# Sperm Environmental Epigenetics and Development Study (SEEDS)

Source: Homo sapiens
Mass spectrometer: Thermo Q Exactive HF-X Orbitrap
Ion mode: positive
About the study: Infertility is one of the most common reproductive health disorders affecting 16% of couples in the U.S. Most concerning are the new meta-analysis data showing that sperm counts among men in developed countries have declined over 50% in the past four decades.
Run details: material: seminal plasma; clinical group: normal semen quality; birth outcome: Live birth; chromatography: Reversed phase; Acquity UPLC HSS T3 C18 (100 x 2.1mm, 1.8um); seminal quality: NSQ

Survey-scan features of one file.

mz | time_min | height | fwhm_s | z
357.0996 | 0.89 | 1.5e6 | 6 | -
126.0220 | 0.89 | 1.4e6 | 6 | -
553.2781 | 0.90 | 2.1e7 | 5 | 2
174.0873 | 0.90 | 7.0e6 | 6 | -
196.0603 | 0.90 | 5.2e6 | 4 | -
445.7141 | 0.90 | 1.1e6 | 4 | -
420.1974 | 0.90 | 1.0e6 | 6 | -
600.2738 | 0.92 | 2.9e7 | 4 | 2
300.8910 | 0.92 | 1.7e7 | 4 | -
118.0940 | 0.92 | 1.3e7 | 4 | -
219.0975 | 0.92 | 1.3e7 | 8 | -
118.0909 | 0.92 | 6.4e6 | 4 | -
118.1092 | 0.92 | 6.3e6 | 4 | -
339.1759 | 0.92 | 6.2e6 | 4 | -
118.0626 | 0.92 | 5.9e6 | 6 | -
301.1417 | 0.92 | 4.9e6 | 4 | -
171.0764 | 0.95 | 2.5e7 | 5 | 1
140.0682 | 0.95 | 1.8e7 | 6 | -
235.1651 | 0.95 | 1.1e7 | 5 | -
648.2950 | 0.95 | 7.4e6 | 5 | -
394.1694 | 0.95 | 4.9e6 | 5 | -
172.1332 | 0.95 | 3.3e6 | 6 | -
73.0778 | 0.95 | 2.9e6 | 5 | -
373.1845 | 0.95 | 1.8e6 | 5 | -
316.1634 | 0.95 | 1.5e6 | 6 | -
78.7900 | 0.95 | 1.2e6 | 5 | -
218.0110 | 0.95 | 1.1e6 | 5 | -
324.6507 | 0.96 | 2.0e7 | 6 | 2
119.0833 | 0.96 | 1.5e7 | 3 | -
814.2970 | 0.96 | 5.5e6 | 3 | -
396.1740 | 0.96 | 2.5e6 | 10 | -
95.0162 | 0.96 | 2.2e6 | 6 | -
93.0452 | 0.96 | 1.4e6 | 5 | -
227.0661 | 0.96 | 1.3e6 | 5 | -
212.1029 | 0.98 | 2.7e7 | 6 | 1
144.1020 | 0.98 | 1.3e7 | 6 | -
125.0710 | 0.98 | 1.3e7 | 6 | -
205.1206 | 0.98 | 7.2e6 | 5 | -
231.1106 | 0.98 | 5.1e6 | 6 | -
152.0699 | 0.98 | 2.1e6 | 7 | -
143.0816 | 0.98 | 1.5e6 | 5 | -
501.2052 | 0.98 | 1.1e6 | 5 | -
353.1740 | 1.00 | 2.2e7 | 4 | 2
189.1234 | 1.00 | 8.3e6 | 5 | -
451.1676 | 1.00 | 5.3e6 | 5 | -
244.0927 | 1.00 | 5.2e6 | 6 | 1
178.0863 | 1.00 | 4.7e6 | 10 | -
118.9426 | 1.00 | 3.7e6 | 7 | -
318.1561 | 1.00 | 2.2e6 | 6 | -
118.0499 | 1.00 | 1.7e6 | 6 | -
167.9716 | 1.00 | 1.5e6 | 6 | -
148.9756 | 1.00 | 1.1e6 | 9 | -
100.1121 | 1.00 | 1.1e6 | 8 | -
166.0863 | 1.02 | 9.5e6 | 7 | -
102.9703 | 1.02 | 9.3e6 | 7 | -
163.9767 | 1.02 | 9.0e6 | 7 | -
132.9583 | 1.02 | 8.6e6 | 7 | -
150.9689 | 1.02 | 8.5e6 | 6 | -
345.1403 | 1.02 | 6.7e6 | 5 | -
115.0503 | 1.02 | 5.9e6 | 3 | -
203.1391 | 1.02 | 5.4e6 | 5 | -
120.9809 | 1.02 | 5.4e6 | 6 | -
84.9597 | 1.02 | 5.2e6 | 6 | -
149.9611 | 1.02 | 4.8e6 | 6 | -
116.9860 | 1.02 | 4.0e6 | 6 | -
294.6221 | 1.02 | 3.7e6 | 5 | -
164.9845 | 1.02 | 3.6e6 | 6 | -
284.1240 | 1.02 | 3.0e6 | 5 | -
134.9965 | 1.02 | 2.7e6 | 6 | -
159.0132 | 1.02 | 2.6e6 | 7 | -
209.0559 | 1.02 | 2.3e6 | 4 | -
181.9872 | 1.02 | 2.0e6 | 5 | -
173.0288 | 1.02 | 1.8e6 | 4 | -
113.0233 | 1.02 | 1.5e6 | 12 | -
172.9924 | 1.02 | 1.1e6 | 5 | -
280.1389 | 1.04 | 2.6e7 | 6 | 1
228.0866 | 1.04 | 2.4e7 | 6 | 1
244.0791 | 1.04 | 1.4e7 | 17 | -
128.1071 | 1.04 | 1.3e7 | 4 | -
134.1176 | 1.04 | 1.3e7 | 8 | -
262.1284 | 1.04 | 9.7e6 | 4 | -
199.0213 | 1.04 | 5.7e6 | 6 | -
389.1301 | 1.04 | 5.6e6 | 4 | -
244.1179 | 1.04 | 3.8e6 | 4 | -
203.0527 | 1.04 | 3.2e6 | 9 | -
187.0578 | 1.04 | 2.6e6 | 7 | -
408.1437 | 1.04 | 2.2e6 | 4 | -
492.1937 | 1.04 | 1.1e6 | 10 | -
189.0870 | 1.04 | 1.1e6 | 4 | -
108.9583 | 1.04 | 1.0e6 | 19 | -
203.1027 | 1.06 | 1.9e7 | 9 | 1
128.0707 | 1.06 | 1.3e7 | 38 | 1
395.1674 | 1.06 | 1.0e7 | 4 | -
91.0390 | 1.06 | 9.3e6 | 36 | -
400.1326 | 1.06 | 7.8e6 | 6 | -
126.0551 | 1.06 | 6.0e6 | 18 | -
390.1372 | 1.06 | 5.3e6 | 4 | -
140.0707 | 1.06 | 4.9e6 | 7 | -
368.1555 | 1.06 | 4.2e6 | 4 | -
259.0924 | 1.06 | 4.0e6 | 7 | -
